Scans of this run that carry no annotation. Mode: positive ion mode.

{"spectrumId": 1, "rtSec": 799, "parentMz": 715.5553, "m_z": [95.084, 135.117, 149.132, 177.165, 205.157, 221.157, 247.169, 249.182, 263.198, 341.281, 357.278, 358.281, 359.296, 360.298], "intensity": [15, 20, 19, 14, 12, 12, 11, 11, 17, 11, 100, 18, 49, 12]}

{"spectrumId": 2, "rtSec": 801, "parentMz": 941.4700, "m_z": [415.279, 773.568, 774.486, 774.570, 775.568, 896.470, 941.474], "intensity": [5, 100, 5, 44, 11, 6, 4]}

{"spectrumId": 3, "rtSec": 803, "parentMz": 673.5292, "m_z": [147.115, 189.162, 201.161, 247.168, 253.252, 261.179, 275.200, 299.258, 300.261, 311.272, 321.254, 339.265, 357.278, 358.281], "intensity": [11, 10, 10, 17, 19, 11, 10, 67, 13, 18, 9, 11, 100, 22]}

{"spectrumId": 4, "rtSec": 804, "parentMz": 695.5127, "m_z": [134.982, 253.192, 264.260, 321.241, 322.243, 323.251, 397.266, 401.260, 525.242, 695.523], "intensity": [2, 2, 2, 41, 6, 4, 2, 2, 2, 100]}

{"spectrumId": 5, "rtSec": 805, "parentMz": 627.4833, "m_z": [106.050, 145.059, 163.068, 237.220, 238.222, 266.251, 267.252, 294.242, 312.251, 381.269, 542.007, 560.020, 624.030, 625.034], "intensity": [15, 38, 11, 51, 11, 22, 11, 31, 9, 11, 11, 15, 100, 31]}

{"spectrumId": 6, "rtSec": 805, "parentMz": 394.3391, "m_z": [134.094, 136.031, 251.160, 322.251, 323.258], "intensity": [100, 15, 16, 75, 26]}

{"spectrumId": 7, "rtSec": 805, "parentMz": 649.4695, "m_z": [128.031, 135.116, 334.234, 357.272, 387.168, 396.212, 421.266, 422.279, 562.446, 587.471, 631.478, 647.396, 647.511, 649.477], "intensity": [8, 6, 8, 7, 5, 13, 32, 6, 35, 6, 8, 7, 8, 100]}

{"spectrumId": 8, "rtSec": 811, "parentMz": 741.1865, "m_z": [149.044, 167.055, 225.043, 239.095, 281.053, 285.009, 299.062, 300.061, 301.062, 344.978, 355.070, 359.028, 360.028, 415.038], "intensity": [10, 38, 22, 28, 15, 10, 100, 23, 12, 16, 16, 50, 13, 16]}

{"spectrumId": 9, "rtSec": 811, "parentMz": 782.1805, "m_z": [223.064, 224.062, 299.065, 300.065, 301.058, 355.068, 356.069, 357.067, 358.068, 359.024, 360.031, 361.028, 362.028, 782.190], "intensity": [4, 4, 8, 7, 8, 8, 9, 13, 9, 4, 4, 8, 4, 100]}

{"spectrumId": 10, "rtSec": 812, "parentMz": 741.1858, "m_z": [149.044, 167.055, 225.043, 239.095, 281.051, 299.061, 300.062, 301.059, 344.976, 355.069, 359.028, 360.029, 415.037, 429.089], "intensity": [13, 42, 26, 35, 15, 100, 24, 13, 18, 14, 53, 13, 18, 9]}

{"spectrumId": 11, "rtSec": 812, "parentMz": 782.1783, "m_z": [223.064, 225.061, 285.008, 287.007, 299.061, 300.064, 301.058, 355.073, 356.070, 357.070, 358.068, 361.030, 362.024, 782.190], "intensity": [8, 5, 6, 6, 10, 6, 8, 6, 15, 20, 8, 11, 6, 100]}

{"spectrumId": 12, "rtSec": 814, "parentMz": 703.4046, "m_z": [228.152, 483.228, 497.275, 498.283, 573.492, 575.500, 645.363, 646.372, 671.380, 672.387, 689.393, 690.392, 701.433, 703.406], "intensity": [19, 14, 11, 10, 14, 11, 20, 15, 100, 37, 15, 11, 13, 92]}

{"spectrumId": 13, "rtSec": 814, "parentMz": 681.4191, "m_z": [425.157, 457.181, 481.215, 482.217, 495.259, 513.239, 514.243, 535.296, 537.280, 569.303, 570.310, 591.354, 593.338, 625.369], "intensity": [22, 22, 63, 25, 25, 100, 38, 26, 64, 98, 38, 32, 22, 44]}

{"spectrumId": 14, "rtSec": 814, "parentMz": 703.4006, "m_z": [228.146, 401.263, 483.231, 497.285, 575.507, 645.368, 646.370, 647.335, 671.382, 672.387, 673.389, 689.395, 690.400, 703.410], "intensity": [21, 7, 9, 17, 9, 14, 8, 8, 100, 36, 10, 15, 7, 64]}

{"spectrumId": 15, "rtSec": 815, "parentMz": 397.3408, "m_z": [93.067, 97.064, 98.065, 107.086, 109.063, 109.101, 131.079, 145.100, 147.116, 149.134, 173.143, 215.177, 395.345, 397.344], "intensity": [11, 43, 10, 11, 100, 11, 13, 12, 9, 11, 9, 9, 12, 14]}

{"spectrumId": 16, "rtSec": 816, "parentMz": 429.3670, "m_z": [95.082, 137.093, 149.096, 163.110, 165.090, 166.093, 175.111, 177.091, 191.106, 192.107, 205.124, 219.138, 247.167, 429.373], "intensity": [6, 10, 16, 18, 100, 8, 7, 23, 19, 7, 20, 9, 6, 6]}

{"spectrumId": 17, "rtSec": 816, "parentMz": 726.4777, "m_z": [319.217, 495.264, 496.265, 513.243, 551.334, 552.329, 569.301, 599.510, 608.389, 625.364, 664.457, 681.431, 685.433, 686.441], "intensity": [8, 11, 12, 14, 10, 11, 20, 8, 11, 10, 9, 12, 100, 40]}

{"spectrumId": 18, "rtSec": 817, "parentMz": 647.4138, "m_z": [123.115, 367.117, 379.307, 423.176, 424.162, 479.176, 479.239, 480.239, 535.297, 536.293, 591.364, 592.357, 645.488, 647.420], "intensity": [4, 5, 5, 7, 6, 4, 25, 14, 17, 14, 10, 7, 6, 100]}

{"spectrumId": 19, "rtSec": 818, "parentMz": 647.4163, "m_z": [165.053, 379.302, 380.301, 423.171, 424.174, 479.235, 480.238, 535.291, 536.297, 591.365, 592.360, 645.453, 645.512, 647.422], "intensity": [2, 3, 2, 9, 3, 17, 7, 15, 6, 9, 5, 1, 1, 100]}

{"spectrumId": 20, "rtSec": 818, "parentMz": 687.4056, "m_z": [109.097, 121.101, 187.041, 197.080, 263.240, 413.236, 414.248, 414.298, 573.486, 574.493, 575.504, 655.458, 685.435, 687.414], "intensity": [2, 2, 2, 2, 2, 1, 1, 4, 3, 3, 4, 2, 24, 100]}

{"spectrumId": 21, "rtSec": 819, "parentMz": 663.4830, "m_z": [128.030, 383.141, 421.267, 439.201, 495.266, 496.267, 497.252, 535.294, 551.329, 552.333, 576.467, 607.392, 647.421, 663.489], "intensity": [8, 13, 15, 35, 79, 22, 9, 7, 48, 15, 12, 22, 14, 100]}

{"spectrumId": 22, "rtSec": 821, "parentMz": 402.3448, "m_z": [79.054, 136.050, 137.060, 138.066, 149.061, 150.067, 163.075, 164.075, 177.090, 178.095, 191.105, 387.329, 400.352, 402.345], "intensity": [5, 45, 96, 40, 4, 12, 6, 6, 100, 9, 10, 6, 5, 33]}

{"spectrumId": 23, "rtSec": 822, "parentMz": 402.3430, "m_z": [109.063, 123.043, 136.051, 137.035, 137.059, 138.065, 150.067, 163.075, 177.091, 178.093, 191.106, 402.347], "intensity": [4, 5, 32, 4, 100, 43, 15, 9, 79, 9, 8, 25]}

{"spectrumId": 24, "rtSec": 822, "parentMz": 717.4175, "m_z": [402.287, 416.305, 481.248, 497.282, 498.287, 514.244, 669.407, 670.406, 671.416, 687.430, 702.400, 703.405, 704.420, 717.420], "intensity": [21, 9, 15, 16, 11, 7, 100, 52, 19, 13, 95, 39, 11, 8]}

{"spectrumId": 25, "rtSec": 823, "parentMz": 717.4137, "m_z": [228.150, 402.290, 403.289, 416.303, 497.279, 613.334, 655.398, 669.403, 670.407, 671.411, 687.411, 688.419, 702.402, 703.402], "intensity": [7, 12, 7, 13, 33, 7, 8, 95, 55, 11, 9, 8, 100, 42]}

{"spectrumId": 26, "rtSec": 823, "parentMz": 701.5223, "m_z": [137.063, 323.260, 401.267, 402.269, 417.260, 573.483, 574.500, 575.508, 641.516, 642.507, 671.374, 698.500, 699.509, 701.530], "intensity": [6, 7, 100, 26, 9, 15, 7, 8, 12, 6, 12, 6, 14, 51]}

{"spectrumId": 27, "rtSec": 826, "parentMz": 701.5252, "m_z": [323.253, 401.264, 402.268, 599.499, 701.533], "intensity": [6, 100, 21, 4, 78]}

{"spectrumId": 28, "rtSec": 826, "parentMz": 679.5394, "m_z": [95.046, 95.084, 105.070, 113.059, 135.115, 183.135, 205.156, 219.211, 223.169, 245.226, 283.244, 301.252, 302.257, 319.263], "intensity": [9, 9, 10, 33, 9, 8, 14, 22, 9, 10, 11, 100, 28, 27]}

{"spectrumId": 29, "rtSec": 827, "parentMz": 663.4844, "m_z": [383.142, 421.268, 439.200, 440.216, 495.266, 496.266, 497.278, 551.328, 552.329, 576.461, 577.468, 607.389, 645.483, 663.489], "intensity": [6, 24, 24, 6, 50, 14, 5, 27, 8, 20, 5, 14, 7, 100]}

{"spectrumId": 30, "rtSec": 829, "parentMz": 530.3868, "m_z": [147.081, 164.082, 165.091, 166.096, 205.126, 238.253, 239.259, 256.263, 265.106, 266.110, 430.379, 431.333, 431.383, 510.494], "intensity": [11, 35, 100, 18, 7, 16, 12, 14, 36, 11, 70, 9, 30, 11]}

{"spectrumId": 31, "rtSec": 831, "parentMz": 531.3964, "m_z": [121.060, 147.081, 149.096, 164.082, 165.089, 166.094, 205.121, 226.255, 257.264, 260.237, 265.106, 430.383, 431.382, 531.396], "intensity": [4, 9, 13, 29, 100, 14, 8, 6, 6, 8, 40, 61, 20, 6]}

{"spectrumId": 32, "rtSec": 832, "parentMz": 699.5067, "m_z": [321.240, 322.243, 401.264, 402.265, 414.306, 573.482, 697.505, 699.517], "intensity": [46, 10, 100, 23, 4, 6, 8, 68]}

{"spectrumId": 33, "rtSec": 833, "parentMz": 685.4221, "m_z": [147.114, 149.130, 159.113, 161.129, 169.021, 263.234, 309.259, 337.252, 355.259, 430.305, 570.298, 573.482, 574.497, 575.502], "intensity": [34, 42, 29, 34, 35, 32, 83, 33, 38, 31, 33, 100, 27, 44]}

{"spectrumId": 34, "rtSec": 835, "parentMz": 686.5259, "m_z": [95.084, 121.101, 149.133, 199.145, 215.183, 245.155, 309.257, 337.257, 353.160, 355.263, 356.266, 573.486, 574.485, 575.495], "intensity": [32, 28, 35, 25, 27, 40, 98, 48, 31, 100, 50, 96, 35, 24]}

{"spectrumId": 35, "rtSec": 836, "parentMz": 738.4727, "m_z": [439.200, 495.265, 511.260, 512.263, 551.319, 552.329, 567.321, 568.330, 607.381, 623.383, 624.391, 625.389, 679.449, 680.455], "intensity": [28, 26, 93, 32, 15, 11, 100, 40, 13, 83, 37, 13, 50, 24]}

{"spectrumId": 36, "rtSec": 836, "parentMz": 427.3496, "m_z": [121.064, 139.074, 149.096, 163.109, 164.082, 165.089, 166.093, 177.088, 187.108, 191.109, 203.107, 203.138, 205.121, 247.169], "intensity": [7, 8, 8, 10, 6, 100, 10, 17, 8, 12, 9, 6, 25, 9]}

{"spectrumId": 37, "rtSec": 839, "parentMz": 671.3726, "m_z": [119.072, 149.137, 167.056, 223.063, 224.056, 225.040, 279.122, 281.049, 285.010, 299.064, 355.069, 356.070, 523.412, 669.506], "intensity": [23, 29, 38, 33, 26, 24, 24, 27, 35, 48, 64, 31, 24, 100]}

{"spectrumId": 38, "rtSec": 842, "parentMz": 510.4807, "m_z": [208.206, 209.209, 224.235, 226.212, 236.238, 237.240, 252.277, 254.245, 256.260, 264.268, 265.272, 282.280, 283.256, 492.485], "intensity": [60, 12, 17, 5, 100, 26, 7, 16, 6, 63, 16, 13, 6, 7]}

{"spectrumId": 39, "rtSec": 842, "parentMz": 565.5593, "m_z": [249.110, 281.299, 282.278, 283.282, 284.294, 299.305, 309.326, 310.236, 310.309, 311.311, 327.337], "intensity": [6, 13, 93, 25, 9, 16, 15, 4, 100, 18, 15]}

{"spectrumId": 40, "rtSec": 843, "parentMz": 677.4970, "m_z": [128.029, 401.264, 417.279, 435.283, 439.204, 493.254, 495.269, 511.261, 549.312, 551.325, 590.480, 605.372, 659.489, 661.433], "intensity": [24, 27, 23, 100, 31, 44, 38, 35, 68, 30, 85, 60, 24, 23]}

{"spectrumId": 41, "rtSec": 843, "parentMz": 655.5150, "m_z": [106.046, 137.133, 145.060, 163.072, 233.225, 251.238, 280.263, 281.266, 308.258, 309.261, 326.267, 395.294, 413.304, 414.307], "intensity": [14, 14, 100, 15, 18, 45, 84, 29, 62, 22, 27, 50, 33, 14]}

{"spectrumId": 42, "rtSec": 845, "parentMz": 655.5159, "m_z": [106.050, 145.060, 233.225, 251.237, 252.238, 280.264, 281.269, 298.274, 308.258, 309.259, 326.268, 395.291, 413.303, 655.520], "intensity": [29, 100, 41, 58, 20, 93, 27, 18, 95, 20, 29, 49, 38, 18]}

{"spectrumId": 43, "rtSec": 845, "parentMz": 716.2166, "m_z": [167.053, 223.061, 237.080, 238.078, 239.094, 285.007, 299.062, 355.072, 356.076, 359.030, 371.101, 669.409, 670.411, 702.408], "intensity": [14, 21, 100, 17, 18, 33, 40, 76, 15, 55, 20, 45, 34, 31]}

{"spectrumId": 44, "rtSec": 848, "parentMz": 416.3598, "m_z": [123.079, 135.081, 150.068, 151.074, 152.077, 177.090, 191.105, 416.363], "intensity": [4, 5, 21, 100, 15, 5, 30, 21]}

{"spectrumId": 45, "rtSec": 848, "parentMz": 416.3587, "m_z": [150.067, 151.074, 152.078, 177.091, 191.106, 416.365], "intensity": [25, 100, 11, 7, 31, 15]}

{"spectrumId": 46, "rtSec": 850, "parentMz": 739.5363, "m_z": [133.100, 321.126, 399.331, 461.284, 462.289, 511.260, 513.250, 535.314, 567.325, 591.357, 623.376, 647.425, 648.429, 679.436], "intensity": [9, 10, 9, 100, 48, 11, 9, 9, 18, 13, 10, 19, 10, 13]}

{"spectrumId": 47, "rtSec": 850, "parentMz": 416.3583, "m_z": [150.066, 151.074, 152.079, 177.091, 191.106, 416.364], "intensity": [18, 100, 14, 8, 26, 17]}

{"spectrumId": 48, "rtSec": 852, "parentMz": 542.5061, "m_z": [109.098, 240.269, 252.267, 253.272, 254.247, 256.268, 270.278, 271.282, 272.260, 273.265, 506.496, 524.440, 524.501, 525.501], "intensity": [5, 24, 96, 18, 5, 5, 100, 18, 25, 6, 14, 5, 78, 31]}

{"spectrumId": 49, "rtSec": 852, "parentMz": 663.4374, "m_z": [383.141, 439.206, 440.207, 495.264, 496.267, 497.264, 551.328, 552.330, 607.394, 608.390, 609.408, 663.446], "intensity": [16, 38, 12, 100, 36, 6, 51, 22, 27, 8, 5, 8]}

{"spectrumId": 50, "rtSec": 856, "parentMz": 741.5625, "m_z": [265.107, 295.112, 512.267, 513.243, 537.275, 567.320, 568.315, 591.364, 625.368, 647.419, 679.448, 739.547, 739.602, 741.557], "intensity": [7, 6, 7, 6, 7, 11, 11, 6, 9, 12, 9, 16, 7, 100]}

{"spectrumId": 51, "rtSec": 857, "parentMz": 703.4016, "m_z": [201.058, 263.240, 301.254, 483.226, 574.496, 575.502, 576.516, 645.370, 671.379, 672.388, 673.393, 685.404, 700.420, 701.426], "intensity": [9, 9, 8, 10, 8, 20, 10, 17, 100, 41, 12, 13, 12, 43]}

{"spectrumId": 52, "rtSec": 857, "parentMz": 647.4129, "m_z": [403.206, 423.173, 479.236, 480.237, 535.296, 536.300, 537.307, 591.358, 592.361, 593.359], "intensity": [4, 14, 47, 16, 100, 40, 7, 84, 31, 6]}

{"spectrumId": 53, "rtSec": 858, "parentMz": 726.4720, "m_z": [148.997, 495.261, 496.265, 535.296, 552.330, 591.359, 592.360, 608.387, 647.424, 648.425, 649.438, 683.431, 685.436, 686.437], "intensity": [10, 8, 8, 21, 11, 41, 12, 8, 100, 35, 9, 10, 33, 21]}

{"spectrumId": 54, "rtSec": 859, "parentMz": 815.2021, "m_z": [167.053, 225.044, 239.095, 281.052, 285.009, 299.060, 300.062, 303.021, 344.977, 355.071, 356.072, 357.074, 359.026, 415.034], "intensity": [26, 26, 71, 14, 36, 81, 28, 13, 17, 100, 24, 17, 24, 26]}

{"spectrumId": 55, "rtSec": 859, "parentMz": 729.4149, "m_z": [195.131, 535.297, 536.295, 591.320, 591.364, 592.367, 647.421, 648.429, 649.432, 683.421, 684.430, 685.439, 686.438, 698.470], "intensity": [12, 24, 13, 13, 55, 27, 100, 73, 24, 46, 12, 58, 49, 9]}

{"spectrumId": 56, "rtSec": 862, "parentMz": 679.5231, "m_z": [303.271, 321.238, 321.290, 377.266, 378.267, 401.267, 402.267, 495.267, 551.332, 605.372, 676.527, 677.453, 677.531, 679.526], "intensity": [10, 9, 9, 75, 22, 52, 11, 13, 10, 10, 11, 15, 55, 100]}

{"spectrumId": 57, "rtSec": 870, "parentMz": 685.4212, "m_z": [109.099, 181.081, 211.150, 215.178, 229.167, 253.138, 339.264, 414.298, 573.473, 574.491, 669.496, 682.502, 682.547, 683.514], "intensity": [34, 30, 39, 31, 42, 34, 34, 100, 73, 41, 84, 30, 46, 84]}

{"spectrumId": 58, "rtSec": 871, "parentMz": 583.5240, "m_z": [121.101, 139.109, 149.132, 153.128, 163.148, 177.164, 195.173, 209.194, 247.241, 248.247, 265.252, 283.263, 475.995, 558.015], "intensity": [17, 17, 26, 31, 20, 20, 23, 22, 45, 16, 100, 25, 17, 74]}

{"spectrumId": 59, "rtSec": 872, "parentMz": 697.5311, "m_z": [118.083, 173.141, 251.108, 291.073, 309.142, 335.248, 414.314, 453.223, 479.237, 535.291, 536.299, 591.339, 647.421, 697.538], "intensity": [6, 8, 6, 7, 7, 10, 7, 6, 10, 7, 6, 8, 7, 100]}

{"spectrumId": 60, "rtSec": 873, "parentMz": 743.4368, "m_z": [148.992, 165.058, 181.089, 237.112, 309.125, 474.302, 619.471, 625.365, 647.417, 683.415, 702.392, 703.426, 741.462, 743.437], "intensity": [8, 5, 4, 4, 4, 4, 8, 5, 4, 6, 10, 4, 11, 100]}

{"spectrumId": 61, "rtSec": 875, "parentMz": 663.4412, "m_z": [383.137, 439.203, 440.205, 495.265, 496.267, 497.279, 551.324, 552.333, 607.390, 608.391, 663.444], "intensity": [13, 38, 7, 100, 31, 5, 47, 13, 16, 9, 8]}

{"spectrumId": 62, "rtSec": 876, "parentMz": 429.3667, "m_z": [145.100, 149.096, 163.111, 164.083, 165.090, 166.094, 177.089, 179.106, 189.125, 191.107, 201.126, 205.122, 219.136], "intensity": [4, 10, 14, 19, 100, 10, 18, 4, 5, 18, 5, 20, 8]}

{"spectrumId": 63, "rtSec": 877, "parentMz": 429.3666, "m_z": [137.096, 149.095, 163.111, 164.082, 165.090, 166.094, 175.112, 177.090, 191.106, 205.122, 219.137, 233.153, 429.372], "intensity": [5, 8, 10, 15, 100, 10, 5, 17, 19, 18, 8, 5, 6]}

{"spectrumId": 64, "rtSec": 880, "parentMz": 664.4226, "m_z": [109.104, 120.041, 138.054, 295.241, 383.149, 405.350, 439.205, 440.208, 495.267, 496.272, 551.330, 552.341, 607.400, 608.384], "intensity": [7, 10, 13, 7, 10, 19, 39, 9, 100, 26, 45, 15, 18, 7]}

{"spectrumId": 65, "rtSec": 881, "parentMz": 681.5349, "m_z": [139.113, 195.103, 197.070, 199.035, 262.255, 351.139, 403.278, 404.284, 493.253, 495.268, 511.266, 551.334, 607.396, 679.414], "intensity": [21, 31, 28, 22, 19, 20, 100, 28, 22, 99, 25, 28, 30, 21]}

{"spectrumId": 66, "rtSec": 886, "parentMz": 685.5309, "m_z": [121.101, 161.135, 321.249, 323.252, 337.165, 385.269, 401.265, 402.271, 624.501, 625.504, 626.523, 682.511, 683.525, 685.540], "intensity": [7, 7, 20, 22, 7, 19, 13, 15, 7, 7, 9, 10, 68, 100]}

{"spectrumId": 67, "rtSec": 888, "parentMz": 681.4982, "m_z": [401.266, 402.269, 403.266, 681.504], "intensity": [100, 30, 6, 64]}

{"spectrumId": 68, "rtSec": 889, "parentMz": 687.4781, "m_z": [113.060, 187.001, 221.050, 301.253, 333.168, 334.175, 337.166, 373.176, 408.247, 435.204, 437.201, 684.532, 685.436, 685.540], "intensity": [13, 12, 12, 36, 43, 11, 10, 10, 11, 16, 9, 12, 100, 12]}

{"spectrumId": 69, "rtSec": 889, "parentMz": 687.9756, "m_z": [113.056, 193.050, 223.060, 281.043, 281.132, 301.251, 302.253, 333.177, 334.180, 373.178, 408.235, 685.436, 685.562, 686.439], "intensity": [13, 6, 10, 6, 6, 20, 9, 12, 6, 6, 6, 100, 15, 48]}

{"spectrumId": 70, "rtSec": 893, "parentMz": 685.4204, "m_z": [181.086, 190.127, 195.099, 235.099, 237.109, 337.115, 401.267, 403.279, 573.504, 648.576, 682.509, 683.537, 683.564], "intensity": [32, 27, 31, 30, 30, 33, 49, 29, 39, 25, 100, 83, 80]}

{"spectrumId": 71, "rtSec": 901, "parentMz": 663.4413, "m_z": [209.145, 383.141, 384.145, 439.204, 440.206, 495.185, 495.270, 496.269, 497.278, 551.325, 552.338, 607.394, 661.466, 663.439], "intensity": [5, 13, 6, 44, 9, 6, 100, 34, 5, 48, 22, 22, 7, 10]}

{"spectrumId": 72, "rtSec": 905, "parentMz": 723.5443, "m_z": [148.995, 361.272, 445.290, 446.297, 447.298, 495.260, 496.262, 551.343, 597.473, 598.481, 607.387, 685.434, 686.442, 723.554], "intensity": [7, 10, 43, 9, 5, 12, 4, 5, 6, 5, 5, 38, 8, 100]}

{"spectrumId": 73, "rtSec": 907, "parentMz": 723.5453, "m_z": [148.999, 361.271, 362.272, 445.289, 446.297, 447.292, 495.264, 551.325, 597.480, 607.400, 663.526, 685.435, 686.436, 723.554], "intensity": [5, 14, 2, 44, 10, 3, 3, 2, 3, 2, 3, 21, 3, 100]}

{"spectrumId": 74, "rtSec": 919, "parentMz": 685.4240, "m_z": [181.084, 683.445, 683.555, 683.605, 685.434], "intensity": [3, 3, 2, 2, 100]}

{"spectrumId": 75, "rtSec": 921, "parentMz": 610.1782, "m_z": [167.054, 221.084, 225.045, 239.095, 240.097, 281.049, 285.010, 299.059, 300.060, 301.062, 355.068, 356.068, 357.065, 418.999], "intensity": [20, 17, 11, 66, 19, 17, 34, 42, 17, 12, 100, 22, 14, 30]}

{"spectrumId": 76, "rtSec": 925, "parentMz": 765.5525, "m_z": [101.070, 115.077, 281.135, 333.195, 349.160, 403.283, 705.535, 765.562], "intensity": [5, 5, 6, 6, 5, 15, 8, 100]}

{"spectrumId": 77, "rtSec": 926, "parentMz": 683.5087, "m_z": [237.109, 265.145, 396.171, 401.266, 481.098, 495.267, 623.501, 683.519], "intensity": [22, 18, 15, 78, 15, 19, 19, 100]}

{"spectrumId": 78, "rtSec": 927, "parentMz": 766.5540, "m_z": [179.082, 403.286, 404.303, 479.274, 683.522, 705.555, 706.546], "intensity": [31, 100, 35, 33, 29, 41, 29]}

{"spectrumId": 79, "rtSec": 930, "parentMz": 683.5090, "m_z": [401.265, 402.271, 403.273], "intensity": [100, 20, 12]}

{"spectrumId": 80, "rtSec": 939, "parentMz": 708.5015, "m_z": [439.201, 440.213, 441.215, 495.264, 496.270, 497.269, 551.326, 552.330, 553.342, 573.485, 607.393, 608.389, 663.460, 664.456], "intensity": [28, 10, 9, 100, 37, 8, 89, 35, 12, 9, 58, 26, 44, 22]}

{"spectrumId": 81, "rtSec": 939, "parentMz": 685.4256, "m_z": [173.118, 209.083, 237.113, 253.100, 275.195, 291.161, 401.268, 402.279, 601.283, 683.460, 683.506], "intensity": [12, 17, 15, 14, 15, 14, 100, 21, 14, 17, 38]}

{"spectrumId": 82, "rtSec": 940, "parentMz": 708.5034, "m_z": [439.209, 495.190, 495.267, 496.267, 551.329, 552.335, 553.342, 607.392, 608.396, 609.402, 663.454, 664.454, 665.468], "intensity": [19, 5, 100, 23, 88, 30, 9, 69, 35, 5, 50, 22, 6]}

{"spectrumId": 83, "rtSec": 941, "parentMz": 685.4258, "m_z": [685.433], "intensity": [100]}

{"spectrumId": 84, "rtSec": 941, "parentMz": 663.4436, "m_z": [383.140, 439.203, 440.205, 495.265, 496.268, 497.277, 551.326, 552.331, 607.392, 608.390, 663.451], "intensity": [9, 33, 9, 100, 38, 7, 56, 16, 21, 8, 8]}

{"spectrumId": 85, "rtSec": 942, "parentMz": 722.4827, "m_z": [439.203, 495.270, 496.265, 551.326, 552.331, 607.392, 608.403, 609.408, 663.448, 685.435], "intensity": [6, 30, 10, 28, 12, 19, 7, 4, 11, 100]}

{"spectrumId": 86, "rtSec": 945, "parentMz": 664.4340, "m_z": [383.143, 439.204, 440.212, 441.211, 495.265, 496.268, 551.326, 552.332, 607.386, 608.391], "intensity": [7, 46, 11, 5, 100, 29, 50, 16, 20, 7]}

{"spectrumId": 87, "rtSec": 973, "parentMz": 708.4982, "m_z": [134.977, 384.147, 439.197, 495.266, 496.272, 551.330, 552.336, 595.468, 607.391, 608.347, 608.396, 609.403, 663.451, 664.450], "intensity": [7, 6, 11, 91, 19, 100, 25, 7, 70, 8, 43, 11, 38, 10]}

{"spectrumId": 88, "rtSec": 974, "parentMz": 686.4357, "m_z": [137.048, 204.030, 365.192, 683.402, 686.439], "intensity": [2, 3, 2, 2, 100]}

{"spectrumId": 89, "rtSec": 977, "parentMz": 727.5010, "m_z": [377.266, 378.268, 659.521, 660.520, 685.435, 686.441, 687.435], "intensity": [25, 6, 38, 16, 100, 42, 6]}

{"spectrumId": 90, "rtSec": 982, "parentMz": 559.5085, "m_z": [123.038, 123.096, 221.104, 503.221, 557.415, 559.517], "intensity": [7, 5, 5, 5, 5, 100]}

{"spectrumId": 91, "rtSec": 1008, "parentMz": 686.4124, "m_z": [497.273], "intensity": [100]}

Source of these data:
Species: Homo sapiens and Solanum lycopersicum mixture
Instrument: maXis
Preparation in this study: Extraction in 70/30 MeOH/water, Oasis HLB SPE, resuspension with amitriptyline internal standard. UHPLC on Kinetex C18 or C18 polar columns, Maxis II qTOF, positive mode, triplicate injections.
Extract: 70/30 methanol/water, SPE Oasis HLB
Serum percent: 0
Material: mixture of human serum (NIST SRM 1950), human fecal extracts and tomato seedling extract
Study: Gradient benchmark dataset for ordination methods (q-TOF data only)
